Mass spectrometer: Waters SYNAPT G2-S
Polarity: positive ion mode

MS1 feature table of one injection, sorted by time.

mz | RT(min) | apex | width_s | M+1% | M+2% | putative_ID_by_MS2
158.964 | 0.71 | 5.5e4 | 17 | - | - |
203.053 | 0.77 | 2.0e5 | 20 | - | - |
144.102 | 0.77 | 3.9e4 | 20 | 8 | - |
118.087 | 0.77 | 3.1e4 | 20 | 5 | - |
162.113 | 0.77 | 7.1e3 | 12 | - | - |
365.105 | 0.77 | 6.7e3 | 20 | - | - |
158.118 | 0.85 | 6.9e3 | 17 | - | - |
236.998 | 0.99 | 4.3e3 | 20 | 5 | - |
128.986 | 1.04 | 3.1e3 | 17 | - | - |
136.932 | 1.04 | 3.0e3 | 48 | - | - |
201.956 | 1.10 | 2.0e4 | 20 | 8 | - |
215.016 | 1.10 | 1.5e4 | 20 | 8 | - |
307.083 | 1.10 | 1.4e4 | 15 | 24 | - |
130.050 | 1.10 | 7.7e3 | 15 | 5 | - |
355.073 | 1.10 | 5.6e3 | 15 | 20 | - |
308.088 | 1.10 | 5.2e3 | 15 | 7 | - |
136.076 | 1.10 | 5.0e3 | 15 | - | - |
484.115 | 1.10 | 4.7e3 | 15 | - | - |
330.073 | 1.10 | 4.7e3 | 28 | - | - |
298.569 | 1.10 | 3.3e3 | 15 | 28 | - |
393.982 | 1.10 | 3.3e3 | 15 | - | - |
275.567 | 1.10 | 3.1e3 | 15 | 21 | - |
165.055 | 1.10 | 3.0e3 | 15 | - | - |
156.981 | 1.32 | 4.6e3 | 20 | - | - |
152.057 | 1.51 | 3.2e3 | 16 | - | - |
160.076 | 1.57 | 2.1e4 | 12 | 8 | - |
136.063 | 1.65 | 3.4e4 | 16 | 6 | - |
268.104 | 1.65 | 2.5e4 | 13 | - | - |
268.911 | 1.71 | 5.8e3 | 45 | - | - |
152.071 | 1.79 | 8.0e3 | 23 | - | - |
188.071 | 1.92 | 2.3e5 | 15 | 11 | - |
120.082 | 1.92 | 1.9e5 | 15 | - | - | C8H10N+
146.061 | 1.92 | 1.0e5 | 15 | 10 | - |
118.066 | 1.92 | 3.6e4 | 15 | - | - |
144.081 | 1.92 | 3.5e4 | 15 | 12 | - |
166.086 | 1.92 | 1.6e4 | 15 | - | - |
170.061 | 1.92 | 1.3e4 | 15 | - | - |
143.073 | 1.92 | 8.3e3 | 15 | - | - |
159.092 | 1.92 | 6.8e3 | 15 | - | - |
142.066 | 1.92 | 5.3e3 | 15 | - | - |
132.081 | 1.92 | 4.9e3 | 20 | - | - |
117.058 | 1.92 | 4.0e3 | 15 | - | - |
115.055 | 1.92 | 3.5e3 | 15 | - | - |
217.105 | 1.98 | 3.3e4 | 12 | - | - |
189.044 | 1.98 | 5.8e3 | 12 | - | - |
225.110 | 2.18 | 4.8e3 | 25 | - | - |
133.086 | 2.26 | 3.3e3 | 37 | - | - |
215.125 | 2.46 | 8.0e3 | 17 | - | - |
428.189 | 2.60 | 4.3e3 | 12 | - | - |
239.089 | 3.46 | 4.9e3 | 15 | - | - |
273.167 | 3.54 | 5.4e3 | 16 | - | - |
439.169 | 3.59 | 8.0e3 | 20 | - | - |
113.964 | 3.92 | 8.4e3 | 310 | - | - |
185.115 | 4.20 | 4.8e3 | 16 | 11 | - |
549.183 | 4.28 | 8.0e3 | 15 | 21 | 60 |
179.064 | 4.33 | 1.2e4 | 16 | - | - |
215.128 | 4.39 | 5.0e3 | 12 | - | - |
211.094 | 4.47 | 2.3e4 | 12 | - | - |
198.034 | 4.47 | 1.0e4 | 12 | - | - |
195.912 | 4.86 | 6.8e3 | 291 | - | - |
190.934 | 4.94 | 6.9e3 | 287 | - | - |
755.369 | 5.40 | 1.3e4 | 16 | 56 | - |
755.119 | 5.40 | 8.2e3 | 16 | 133 | - |
137.988 | 5.54 | 7.6e3 | 282 | 6 | - |
233.078 | 5.60 | 4.6e3 | 12 | - | - |
755.368 | 5.79 | 4.0e3 | 12 | - | - |
715.365 | 5.93 | 1.1e4 | 33 | - | - |
139.988 | 6.08 | 4.0e3 | 275 | - | - |
714.376 | 6.16 | 3.3e3 | 26 | - | - |
849.876 | 6.22 | 4.6e3 | 25 | - | - |
745.389 | 6.28 | 2.5e4 | 26 | - | - |
757.392 | 6.28 | 2.1e4 | 33 | - | - |
841.598 | 6.28 | 2.0e4 | 12 | - | - |
841.433 | 6.28 | 1.9e4 | 21 | 21 | - |
792.415 | 6.28 | 7.5e3 | 25 | - | - |
849.833 | 6.28 | 6.9e3 | 21 | - | - |
683.370 | 6.28 | 6.9e3 | 42 | - | - |
831.541 | 6.28 | 6.5e3 | 51 | - | - |
841.936 | 6.28 | 5.6e3 | 25 | 71 | - |
748.244 | 6.28 | 5.4e3 | 30 | - | - |
849.237 | 6.28 | 5.3e3 | 34 | 141 | - |
778.205 | 6.28 | 4.8e3 | 17 | - | - |
849.362 | 6.36 | 5.5e3 | 47 | - | - |
844.702 | 6.36 | 3.1e3 | 21 | - | - |
794.413 | 6.43 | 7.0e3 | 21 | - | - |
845.426 | 6.51 | 1.5e4 | 25 | - | - |
847.694 | 6.51 | 8.5e3 | 55 | - | - |
848.013 | 6.65 | 4.8e4 | 13 | 11 | - |
847.863 | 6.65 | 4.5e4 | 30 | - | - |
847.919 | 6.65 | 3.8e4 | 21 | 19 | - |
847.977 | 6.65 | 3.0e4 | 13 | 71 | - |
848.042 | 6.65 | 2.7e4 | 13 | 41 | - |
848.067 | 6.65 | 2.7e4 | 18 | 79 | - |
848.526 | 6.65 | 2.4e4 | 13 | 27 | - |
799.613 | 6.65 | 2.3e4 | 21 | - | - |
848.110 | 6.65 | 2.1e4 | 18 | 122 | - |
847.793 | 6.65 | 2.1e4 | 25 | 87 | - |
799.466 | 6.65 | 2.0e4 | 21 | - | - |
848.320 | 6.65 | 2.0e4 | 21 | 42 | - |
799.522 | 6.65 | 1.7e4 | 26 | - | - |
847.372 | 6.65 | 1.7e4 | 39 | - | - |
848.286 | 6.65 | 1.7e4 | 13 | - | - |
848.673 | 6.65 | 1.7e4 | 18 | - | - |
848.554 | 6.65 | 1.6e4 | 13 | 71 | - |
847.557 | 6.65 | 1.5e4 | 26 | 189 | - |
847.284 | 6.65 | 1.5e4 | 33 | 81 | - |
823.715 | 6.65 | 1.2e4 | 16 | - | - |
847.499 | 6.65 | 1.2e4 | 30 | 180 | - |
800.185 | 6.65 | 1.2e4 | 26 | - | - |
848.364 | 6.65 | 1.2e4 | 26 | - | - |
822.626 | 6.65 | 1.1e4 | 21 | - | - |
801.414 | 6.65 | 1.1e4 | 21 | - | - |
847.095 | 6.65 | 1.0e4 | 21 | 117 | - |
838.203 | 6.65 | 1.0e4 | 34 | - | - |
777.207 | 6.65 | 9.8e3 | 30 | - | - |
799.789 | 6.65 | 9.6e3 | 26 | - | - |
833.100 | 6.65 | 8.2e3 | 30 | - | - |
847.150 | 6.65 | 8.0e3 | 35 | - | - |
848.837 | 6.65 | 7.6e3 | 25 | 112 | - |
824.826 | 6.65 | 7.6e3 | 25 | 84 | - |
846.905 | 6.65 | 7.4e3 | 25 | 107 | - |
846.670 | 6.65 | 7.1e3 | 21 | - | - |
849.158 | 6.65 | 6.7e3 | 51 | 103 | - |
824.909 | 6.65 | 6.6e3 | 35 | - | - |
849.593 | 6.65 | 6.6e3 | 39 | - | - |
824.064 | 6.65 | 6.5e3 | 21 | - | - |
814.574 | 6.65 | 6.3e3 | 51 | - | - |
821.114 | 6.65 | 6.3e3 | 35 | - | - |
845.160 | 6.65 | 6.2e3 | 25 | - | - |
777.242 | 6.65 | 6.2e3 | 26 | - | - |
829.599 | 6.65 | 6.1e3 | 30 | - | - |
819.270 | 6.65 | 5.9e3 | 35 | - | - |
829.223 | 6.65 | 5.8e3 | 30 | - | - |
837.728 | 6.65 | 5.6e3 | 21 | - | - |
847.342 | 6.72 | 1.1e4 | 25 | - | - |
799.672 | 6.72 | 8.9e3 | 52 | - | - |
848.710 | 6.72 | 8.6e3 | 21 | 131 | - |
845.072 | 6.72 | 7.2e3 | 21 | 112 | - |
849.426 | 6.72 | 6.5e3 | 16 | - | - |
849.125 | 6.72 | 6.2e3 | 26 | - | - |
778.144 | 6.72 | 5.9e3 | 30 | - | - |
846.644 | 6.72 | 4.4e3 | 59 | - | - |
844.324 | 6.72 | 3.2e3 | 38 | - | - |
843.485 | 6.78 | 1.3e4 | 25 | - | - |
843.876 | 6.78 | 1.0e4 | 18 | - | - |
844.268 | 6.78 | 8.5e3 | 30 | - | - |
823.533 | 6.78 | 8.3e3 | 34 | - | - |
827.138 | 6.78 | 7.6e3 | 30 | - | - |
844.797 | 6.78 | 7.2e3 | 21 | - | - |
843.234 | 6.78 | 6.4e3 | 30 | - | - |
827.438 | 6.78 | 6.2e3 | 21 | - | - |
826.898 | 6.78 | 5.9e3 | 35 | - | - |
841.172 | 6.78 | 5.9e3 | 26 | - | - |
846.388 | 6.78 | 5.9e3 | 42 | - | - |
845.900 | 6.78 | 5.6e3 | 30 | - | - |
801.240 | 6.78 | 5.6e3 | 38 | - | - |
849.792 | 6.78 | 5.3e3 | 47 | - | - |
825.478 | 6.78 | 4.7e3 | 30 | 133 | - |
846.296 | 6.78 | 4.3e3 | 38 | - | - |
846.690 | 6.78 | 4.0e3 | 30 | - | - |
847.851 | 7.01 | 4.1e3 | 17 | - | - |
848.050 | 7.07 | 6.8e3 | 21 | - | - |
848.695 | 7.07 | 3.2e3 | 16 | - | - |
799.497 | 7.07 | 3.0e3 | 33 | - | - |
261.110 | 7.15 | 2.9e4 | 12 | - | - |
213.146 | 7.15 | 3.6e3 | 21 | - | - |
822.963 | 7.15 | 3.5e3 | 29 | - | - |
288.290 | 7.41 | 3.7e5 | 12 | - | - |
462.266 | 7.41 | 1.5e4 | 21 | 22 | - |
480.277 | 7.41 | 5.7e3 | 17 | - | - |
538.280 | 7.41 | 4.8e3 | 17 | - | - |
535.325 | 7.49 | 1.1e4 | 26 | - | - |
513.313 | 7.49 | 1.0e4 | 17 | - | - |
557.339 | 7.49 | 8.0e3 | 13 | 60 | - |
579.352 | 7.49 | 7.3e3 | 17 | - | - |
271.188 | 7.55 | 6.4e3 | 17 | - | - |
630.386 | 7.64 | 8.0e3 | 12 | 70 | - |
535.653 | 7.70 | 3.3e3 | 21 | - | - |
447.271 | 7.84 | 8.1e3 | 26 | - | - |
513.311 | 7.84 | 7.4e3 | 17 | - | - |
425.260 | 7.90 | 8.1e3 | 24 | - | - |
608.874 | 7.90 | 6.3e3 | 17 | - | - |
587.362 | 7.90 | 3.6e3 | 29 | - | - |
520.320 | 7.98 | 2.4e4 | 29 | 51 | - |
542.333 | 7.98 | 1.7e4 | 13 | 67 | - |
564.345 | 7.98 | 1.5e4 | 26 | 57 | - |
476.619 | 7.98 | 5.7e3 | 26 | - | - |
561.869 | 7.98 | 4.0e3 | 21 | - | - |
637.391 | 8.04 | 2.6e4 | 21 | 59 | - |
476.295 | 8.04 | 2.6e4 | 26 | 54 | - |
498.308 | 8.04 | 2.5e4 | 21 | 43 | - |
659.406 | 8.04 | 1.8e4 | 21 | 68 | - |
681.419 | 8.04 | 1.2e4 | 17 | 69 | - |
703.432 | 8.04 | 7.5e3 | 17 | 66 | - |
461.942 | 8.04 | 7.0e3 | 17 | 101 | - |
623.376 | 8.04 | 5.8e3 | 21 | - | - |
725.448 | 8.04 | 5.0e3 | 29 | 79 | - |
667.393 | 8.04 | 4.6e3 | 17 | - | - |
656.929 | 8.04 | 4.5e3 | 26 | - | - |
645.377 | 8.04 | 4.2e3 | 22 | - | - |
115.965 | 8.04 | 4.0e3 | 127 | - | - |
648.415 | 8.04 | 3.6e3 | 21 | - | - |
571.354 | 8.12 | 5.0e4 | 17 | 59 | - |
593.365 | 8.12 | 4.2e4 | 21 | 56 | - |
615.380 | 8.12 | 2.6e4 | 16 | 67 | - |
797.521 | 8.12 | 1.5e4 | 29 | - | - |
495.965 | 8.12 | 1.3e4 | 21 | 76 | - |
510.640 | 8.12 | 1.3e4 | 24 | 79 | - |
525.315 | 8.12 | 9.5e3 | 21 | 78 | - |
590.888 | 8.12 | 8.4e3 | 24 | 75 | - |
612.902 | 8.12 | 7.3e3 | 24 | - | - |
754.967 | 8.12 | 6.5e3 | 24 | - | - |
540.323 | 8.12 | 6.1e3 | 43 | - | - |
582.373 | 8.12 | 5.1e3 | 38 | - | - |
555.003 | 8.12 | 5.0e3 | 47 | - | - |
257.175 | 8.12 | 4.7e3 | 55 | - | - |
618.036 | 8.12 | 4.7e3 | 42 | 110 | - |
626.400 | 8.12 | 3.7e3 | 38 | - | - |
501.290 | 8.12 | 3.3e3 | 21 | - | - |
141.984 | 8.12 | 3.3e3 | 136 | - | - |
527.328 | 8.18 | 5.9e4 | 21 | 52 | - |
549.339 | 8.18 | 5.1e4 | 30 | 51 | - |
688.427 | 8.18 | 3.0e4 | 21 | 76 | - |
710.439 | 8.18 | 1.9e4 | 17 | 74 | - |
481.290 | 8.18 | 1.5e4 | 21 | 62 | - |
466.614 | 8.18 | 1.5e4 | 21 | - | - |
732.454 | 8.18 | 1.3e4 | 16 | 83 | - |
574.012 | 8.18 | 1.1e4 | 25 | 90 | - |
588.689 | 8.18 | 9.4e3 | 21 | 58 | - |
139.988 | 8.18 | 8.7e3 | 152 | - | - |
685.949 | 8.18 | 8.4e3 | 29 | - | - |
557.330 | 8.18 | 7.4e3 | 16 | - | - |
677.436 | 8.18 | 6.6e3 | 26 | - | - |
603.362 | 8.18 | 6.4e3 | 42 | 87 | - |
707.962 | 8.18 | 5.2e3 | 21 | - | - |
849.521 | 8.18 | 3.6e3 | 33 | - | - |
622.388 | 8.25 | 7.3e4 | 12 | 68 | - |
644.401 | 8.25 | 5.8e4 | 21 | 64 | - |
505.314 | 8.25 | 5.6e4 | 25 | - | - |
483.302 | 8.25 | 5.4e4 | 25 | - | - |
666.414 | 8.25 | 3.9e4 | 16 | 72 | - |
515.312 | 8.25 | 2.3e4 | 25 | 72 | - |
529.987 | 8.25 | 2.2e4 | 16 | 83 | - |
544.663 | 8.25 | 1.7e4 | 21 | 86 | - |
761.474 | 8.25 | 1.6e4 | 30 | 85 | - |
619.910 | 8.25 | 1.6e4 | 12 | 84 | - |
641.923 | 8.25 | 1.5e4 | 25 | - | - |
783.488 | 8.25 | 1.4e4 | 25 | 69 | - |
559.339 | 8.25 | 1.3e4 | 16 | 89 | - |
663.935 | 8.25 | 1.2e4 | 25 | - | - |
652.396 | 8.25 | 1.2e4 | 72 | 58 | - |
451.939 | 8.25 | 1.1e4 | 21 | - | - |
611.395 | 8.25 | 1.1e4 | 17 | - | - |
633.410 | 8.25 | 8.5e3 | 17 | - | - |
437.264 | 8.25 | 7.8e3 | 21 | - | - |
513.303 | 8.25 | 7.7e3 | 12 | - | - |
655.420 | 8.25 | 7.2e3 | 30 | 75 | - |
805.495 | 8.25 | 7.2e3 | 38 | 80 | - |
637.723 | 8.25 | 6.0e3 | 46 | - | - |
827.511 | 8.25 | 5.5e3 | 38 | - | - |
520.975 | 8.25 | 3.3e3 | 42 | - | - |
581.354 | 8.25 | 3.3e3 | 30 | - | - |
549.992 | 8.25 | 3.1e3 | 42 | - | - |
578.362 | 8.33 | 9.8e4 | 14 | 55 | - |
600.375 | 8.33 | 6.8e4 | 17 | 64 | - |
717.447 | 8.33 | 4.1e4 | 14 | 73 | - |
485.961 | 8.33 | 2.9e4 | 21 | 75 | - |
739.459 | 8.33 | 2.7e4 | 17 | 71 | - |
500.637 | 8.33 | 2.2e4 | 21 | 76 | - |
608.366 | 8.33 | 2.0e4 | 26 | - | - |
578.685 | 8.33 | 2.0e4 | 26 | 89 | - |
575.884 | 8.33 | 1.9e4 | 14 | 66 | - |
593.694 | 8.33 | 1.4e4 | 16 | 58 | - |
684.440 | 8.33 | 1.1e4 | 17 | - | - |
567.369 | 8.33 | 1.1e4 | 30 | - | - |
736.982 | 8.33 | 7.7e3 | 21 | - | - |
706.456 | 8.33 | 7.5e3 | 26 | - | - |
622.710 | 8.33 | 7.0e3 | 38 | 97 | - |
728.467 | 8.33 | 6.4e3 | 34 | 83 | - |
565.342 | 8.33 | 5.2e3 | 33 | - | - |
608.703 | 8.33 | 5.1e3 | 38 | - | - |
100.957 | 8.33 | 5.0e3 | 143 | - | - |
758.995 | 8.33 | 4.9e3 | 21 | 94 | - |
584.016 | 8.33 | 4.4e3 | 38 | - | - |
651.408 | 8.39 | 1.0e5 | 12 | 61 | - |
534.335 | 8.39 | 9.7e4 | 25 | 53 | - |
556.348 | 8.39 | 8.2e4 | 25 | - | - |
673.422 | 8.39 | 8.1e4 | 17 | 68 | - |
695.434 | 8.39 | 5.5e4 | 17 | 68 | - |
534.659 | 8.39 | 3.1e4 | 12 | 82 | - |
359.240 | 8.39 | 2.7e4 | 12 | - | - |
549.669 | 8.39 | 2.6e4 | 21 | - | - |
471.287 | 8.39 | 2.3e4 | 21 | 78 | - |
790.494 | 8.39 | 2.2e4 | 25 | 71 | - |
564.009 | 8.39 | 2.2e4 | 21 | 149 | - |
456.611 | 8.39 | 2.1e4 | 25 | - | - |
681.410 | 8.39 | 1.9e4 | 14 | 33 | 27 |
640.416 | 8.39 | 1.6e4 | 12 | - | - |
662.431 | 8.39 | 1.4e4 | 25 | - | - |
550.004 | 8.39 | 1.2e4 | 17 | 115 | - |
813.007 | 8.39 | 1.2e4 | 25 | - | - |
516.307 | 8.39 | 8.9e3 | 26 | - | - |
642.058 | 8.39 | 8.9e3 | 25 | - | - |
834.518 | 8.39 | 7.1e3 | 37 | 88 | - |
657.067 | 8.39 | 6.7e3 | 37 | 111 | - |
642.725 | 8.39 | 5.2e3 | 30 | - | - |
737.475 | 8.39 | 3.7e3 | 35 | - | - |
230.150 | 8.39 | 3.4e3 | 34 | - | - |
771.471 | 8.39 | 3.3e3 | 25 | - | - |
607.383 | 8.47 | 1.2e5 | 14 | 61 | - |
629.396 | 8.47 | 1.0e5 | 26 | 63 | - |
746.468 | 8.47 | 4.3e4 | 14 | 85 | - |
505.643 | 8.47 | 3.0e4 | 14 | - | - |
519.984 | 8.47 | 2.9e4 | 22 | - | - |
768.481 | 8.47 | 2.6e4 | 22 | 76 | - |
583.358 | 8.47 | 2.6e4 | 14 | 83 | - |
598.033 | 8.47 | 2.0e4 | 30 | 100 | - |
520.653 | 8.47 | 1.2e4 | 21 | - | - |
612.709 | 8.47 | 1.2e4 | 30 | 105 | - |
627.384 | 8.47 | 1.1e4 | 35 | 100 | - |
735.477 | 8.47 | 1.0e4 | 26 | - | - |
638.385 | 8.47 | 7.2e3 | 17 | - | - |
766.502 | 8.47 | 7.0e3 | 39 | - | - |
676.083 | 8.47 | 6.5e3 | 51 | 94 | - |
589.357 | 8.47 | 5.1e3 | 42 | - | - |
520.811 | 8.47 | 4.6e3 | 25 | - | - |
829.510 | 8.47 | 3.9e3 | 37 | - | - |
727.445 | 8.47 | 3.9e3 | 38 | - | - |
568.339 | 8.53 | 8.4e5 | 26 | - | - | LPC 22:6, C30H50NO7P [M+H]+
585.370 | 8.53 | 1.2e5 | 26 | 61 | - |
563.356 | 8.53 | 1.0e5 | 16 | 57 | - |
702.443 | 8.53 | 7.8e4 | 21 | 72 | - |
724.456 | 8.53 | 5.4e4 | 21 | 74 | - |
554.006 | 8.53 | 3.2e4 | 21 | 89 | - |
490.633 | 8.53 | 3.1e4 | 22 | 89 | - |
475.958 | 8.53 | 3.0e4 | 26 | 84 | - |
568.682 | 8.53 | 2.7e4 | 21 | 97 | - |
699.964 | 8.53 | 2.6e4 | 13 | 74 | - |
819.516 | 8.53 | 2.1e4 | 21 | 78 | - |
721.977 | 8.53 | 1.8e4 | 26 | - | - |
691.451 | 8.53 | 1.6e4 | 26 | - | - |
841.528 | 8.53 | 1.6e4 | 21 | - | - |
632.056 | 8.53 | 1.4e4 | 26 | 88 | - |
646.730 | 8.53 | 1.0e4 | 26 | 104 | - |
661.403 | 8.53 | 7.8e3 | 34 | 83 | - |
594.359 | 8.53 | 6.2e3 | 34 | - | - |
145.123 | 8.53 | 6.0e3 | 76 | - | - |
799.499 | 8.53 | 5.7e3 | 51 | - | - |
785.484 | 8.53 | 5.3e3 | 39 | - | - |
259.170 | 8.53 | 3.7e3 | 42 | - | - |
520.338 | 8.62 | 1.6e6 | 16 | - | - | LPC 18:2, C26H50NO7P [M+H]+
658.416 | 8.62 | 1.1e5 | 25 | 69 | - |
541.344 | 8.62 | 9.6e4 | 13 | 15 | - |
680.429 | 8.62 | 8.7e4 | 21 | 67 | - |
775.489 | 8.62 | 4.1e4 | 21 | 84 | - |
655.938 | 8.62 | 3.6e4 | 13 | - | - |
524.656 | 8.62 | 3.5e4 | 21 | 80 | - |
539.332 | 8.62 | 2.6e4 | 21 | 81 | - |
797.502 | 8.62 | 2.5e4 | 25 | 79 | - |
602.704 | 8.62 | 2.2e4 | 21 | 93 | - |
669.437 | 8.62 | 1.7e4 | 16 | - | - |
617.380 | 8.62 | 1.6e4 | 25 | 85 | - |
523.343 | 8.62 | 1.4e4 | 21 | - | - |
667.405 | 8.62 | 9.3e3 | 16 | - | - |
762.472 | 8.62 | 6.6e3 | 46 | - | - |
680.752 | 8.62 | 5.4e3 | 51 | 115 | - |
670.407 | 8.62 | 5.2e3 | 37 | - | - |
189.149 | 8.62 | 4.1e3 | 51 | - | - |
654.413 | 8.62 | 3.7e3 | 26 | - | - |
131.107 | 8.62 | 3.6e3 | 52 | - | - |
614.391 | 8.68 | 1.4e5 | 18 | 66 | - |
636.404 | 8.68 | 1.1e5 | 18 | - | - |
731.463 | 8.68 | 6.7e4 | 21 | 77 | - |
753.476 | 8.68 | 5.3e4 | 26 | 73 | - |
573.354 | 8.68 | 3.7e4 | 21 | 81 | - |
509.981 | 8.68 | 3.4e4 | 26 | 82 | - |
611.912 | 8.68 | 3.4e4 | 26 | 67 | - |
588.029 | 8.68 | 2.2e4 | 21 | 108 | - |
728.984 | 8.68 | 2.1e4 | 13 | - | - |
848.536 | 8.68 | 1.3e4 | 13 | - | - |
720.470 | 8.68 | 1.3e4 | 26 | - | - |
651.737 | 8.68 | 1.3e4 | 18 | 63 | - |
571.701 | 8.68 | 9.2e3 | 26 | - | - |
666.077 | 8.68 | 8.0e3 | 26 | - | - |
586.710 | 8.68 | 7.7e3 | 25 | - | - |
159.138 | 8.68 | 7.5e3 | 64 | - | - |
843.526 | 8.68 | 5.8e3 | 30 | - | - |
203.164 | 8.68 | 5.5e3 | 56 | - | - |
679.427 | 8.68 | 4.9e3 | 39 | - | - |
610.387 | 8.68 | 4.3e3 | 21 | - | - |
237.158 | 8.68 | 3.6e3 | 34 | - | - |
281.183 | 8.68 | 3.5e3 | 39 | - | - |
288.192 | 8.68 | 3.2e3 | 26 | - | - |
592.378 | 8.74 | 1.2e5 | 16 | - | - |
687.437 | 8.74 | 9.8e4 | 21 | 73 | - |
709.450 | 8.74 | 7.9e4 | 25 | 69 | - |
184.074 | 8.74 | 6.3e4 | 25 | - | - |
544.003 | 8.74 | 3.5e4 | 25 | - | - |
558.679 | 8.74 | 3.2e4 | 21 | 91 | - |
684.959 | 8.74 | 3.0e4 | 12 | - | - |
